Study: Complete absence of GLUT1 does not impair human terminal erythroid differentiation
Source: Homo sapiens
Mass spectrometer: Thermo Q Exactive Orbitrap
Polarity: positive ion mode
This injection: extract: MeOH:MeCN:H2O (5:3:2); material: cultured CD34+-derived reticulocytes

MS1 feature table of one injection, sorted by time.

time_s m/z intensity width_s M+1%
238 69.4945 2.5e5 9 -
238 236.8334 1.4e5 6 -
238 313.9282 9.7e4 9 -
238 163.9647 8.8e4 7 -
238 133.9599 8.6e4 12 -
238 135.9699 7.9e4 17 -
238 505.7483 7.3e4 6 -
238 96.0114 7.0e4 12 -
238 115.9796 2.6e5 10 -
238 95.9740 2.5e5 11 -
238 112.9562 2.4e5 24 -
238 354.7681 2.2e5 8 -
238 123.9644 1.8e5 14 -
238 70.9426 1.6e5 12 -
238 89.0035 1.6e5 2 -
238 129.9790 1.5e5 15 -
238 316.7964 1.4e5 7 -
238 126.9554 1.2e5 9 -
238 109.9696 1.1e5 11 -
238 363.7891 1.1e5 5 -
238 90.9483 1.1e5 7 -
238 250.3845 1.0e5 6 -
238 290.8867 1.0e5 6 -
238 857.4684 8.3e4 3 -
238 226.8964 8.3e4 8 -
238 271.8939 8.1e4 8 -
238 255.9385 8.0e4 6 -
238 404.8156 7.4e4 4 -
238 454.6931 7.4e4 5 -
238 196.9932 6.6e4 8 -
238 121.9568 6.2e4 11 -
238 120.9651 5.7e4 7 -
238 319.7926 5.1e4 5 -
238 167.9816 4.9e4 4 -
238 157.9737 1.7e5 9 -
238 204.9407 1.5e5 9 -
238 234.9562 1.4e5 19 -
238 145.9853 1.4e5 13 -
238 291.8840 1.3e5 10 -
238 230.8898 1.1e5 15 -
238 165.9941 1.1e5 8 -
238 262.8772 1.0e5 7 -
238 327.9179 9.1e4 2 -
238 131.0225 7.5e4 4 -
238 127.9755 7.4e4 6 -
238 536.1647 7.0e4 15 -
238 433.8181 5.8e4 3 -
238 127.9796 5.2e4 10 -
238 201.8647 4.8e4 4 -
238 102.9547 4.6e4 3 -
238 249.9124 4.3e4 2 -
238 202.8727 4.2e4 3 -
238 187.9844 4.1e4 4 -
239 331.9143 1.4e5 8 -
239 275.8645 1.3e5 10 -
239 336.8021 1.2e5 4 -
239 181.9928 8.7e4 7 -
239 364.7972 8.3e4 6 -
239 267.8310 5.3e4 1 -
239 129.9345 2.4e5 15 -
239 286.8910 2.3e5 9 -
239 272.9017 2.2e5 10 -
239 258.8859 2.0e5 8 -
239 160.9643 1.4e5 7 -
239 133.9745 1.3e5 5 -
239 112.9720 1.2e5 8 -
239 98.9697 1.1e5 10 -
239 101.0120 1.0e5 8 -
239 366.7973 1.0e5 8 -
239 152.9623 9.6e4 14 -
239 81.9382 8.8e4 12 -
239 81.9996 8.6e4 4 -
239 245.8652 8.6e4 7 -
239 132.9753 8.5e4 8 -
239 466.7228 8.3e4 5 -
239 83.9305 7.4e4 10 -
239 360.8194 6.7e4 4 -
239 67.9357 6.3e4 8 -
239 84.9382 6.1e4 7 -
239 301.9039 5.8e4 4 -
239 297.8674 5.5e4 2 -
239 320.7920 4.4e4 4 -
239 137.9641 2.5e5 21 -
239 86.0070 1.4e5 31 -
239 138.9588 1.2e5 6 -
239 372.7342 5.9e4 2 -
239 213.9458 5.3e4 5 -
239 142.9496 4.8e4 7 -
239 66.4916 4.5e4 4 -
239 118.9600 4.1e4 10 -
240 127.9721 2.0e5 13 -
240 127.9610 1.7e5 3 -
240 142.9556 1.4e5 8 -
240 129.9516 6.6e4 6 -
240 118.9428 6.2e4 8 -
240 257.8982 6.1e4 9 -
240 132.0036 4.3e4 12 -
240 157.0058 4.2e4 3 -
240 155.9669 9.1e4 21 -
240 184.4276 8.6e4 7 -
240 87.5063 1.0e5 4 -
240 102.5089 7.7e4 7 -
240 73.9384 7.5e4 9 -
240 95.0443 6.3e4 5 -
240 89.5302 6.3e4 6 -
240 183.9617 5.5e4 12 -
240 117.9800 5.2e4 14 -
240 263.8891 5.1e4 3 -
240 199.0293 4.6e4 6 -
241 96.0114 6.4e4 6 -
241 152.9723 6.1e4 6 -
241 74.0331 5.3e4 11 -
241 171.9592 5.2e4 7 -
241 68.4959 1.6e5 9 -
241 124.9676 6.6e4 9 -
241 332.9106 5.1e4 2 -
241 166.4748 3.7e4 2 -
241 77.5010 1.4e5 12 -
242 152.4773 2.1e5 12 -
242 100.0635 1.8e5 2 -
242 72.0690 8.9e4 1 -
242 85.0403 8.3e4 3 -
242 87.5051 7.2e4 9 -
242 127.4572 6.6e4 10 -
242 136.9663 6.6e4 9 -
242 179.0924 5.6e4 2 -
242 278.8618 5.1e4 4 -
242 131.0217 4.9e4 4 -
242 250.8578 4.5e4 2 -
242 138.9643 3.6e4 9 -
242 193.9888 1.3e5 8 -
242 133.9745 1.2e5 1 -
242 87.5057 9.4e4 3 -
242 124.9776 9.2e4 13 -
242 140.9810 6.5e4 8 -
242 244.9071 5.8e4 6 -
242 295.1099 5.0e4 4 -
242 125.9566 4.9e4 8 -
242 119.5140 4.0e4 3 -
242 123.9485 3.7e4 7 -
243 83.5365 5.5e4 4 -
243 290.9127 4.0e4 2 -
243 92.0063 1.3e5 4 -
243 87.5063 1.2e5 5 -
243 117.9669 8.5e4 8 -
243 96.9723 6.1e4 8 -
243 113.5187 3.4e4 5 -
243 225.8890 7.4e4 7 -
243 281.8562 3.6e4 3 -
243 83.0382 3.1e4 3 -
244 133.9746 1.2e5 3 -
244 148.4744 7.7e4 2 -
244 152.9774 5.1e4 6 -
244 263.8648 4.5e4 10 -
244 147.9704 1.9e5 16 -
244 166.9829 5.2e4 8 -
244 148.9532 4.8e4 10 -
244 174.4447 4.1e4 4 -
244 145.0351 3.9e4 12 -
244 102.5359 3.5e4 3 -
244 138.9719 3.3e4 4 -
244 519.1381 3.2e4 2 -
244 158.9721 4.1e4 5 -
244 206.9381 3.8e4 8 -
245 413.2655 4.7e4 8 -
245 243.8992 4.6e4 8 -
245 97.9918 2.7e4 4 -
245 104.9588 2.7e4 2 -
245 121.9663 2.4e5 8 -
245 276.8964 1.4e5 21 -
245 142.9666 1.0e5 31 -
245 136.4625 8.0e4 9 -
245 138.4798 2.0e5 15 -
245 92.0066 1.2e5 3 -
245 88.0104 3.2e4 2 -
245 301.1407 3.1e4 9 -
246 190.9929 5.4e4 14 -
246 80.9961 2.6e4 5 -
246 203.9517 3.0e4 12 -
246 133.9747 1.3e5 13 -
246 227.9824 4.1e4 12 -
246 290.9124 3.3e4 7 -
246 116.9766 2.9e4 9 -
246 110.9643 2.3e4 3 -
246 73.9384 2.1e4 5 -
247 66.4917 3.8e4 11 -
247 88.0049 2.2e5 16 -
247 86.5063 6.6e4 23 -
247 149.9665 5.1e4 18 -
247 184.9608 4.4e4 18 -
247 94.5460 2.9e4 4 -
247 129.9513 2.8e4 14 -
247 108.5249 2.6e4 2 -
247 199.0292 2.4e4 4 -
247 254.0836 2.3e4 6 -
247 88.9326 2.2e4 4 -
247 311.4529 3.9e4 8 -
247 194.9465 2.7e4 5 -
247 320.7922 2.5e4 2 -
247 141.9353 2.3e4 4 -
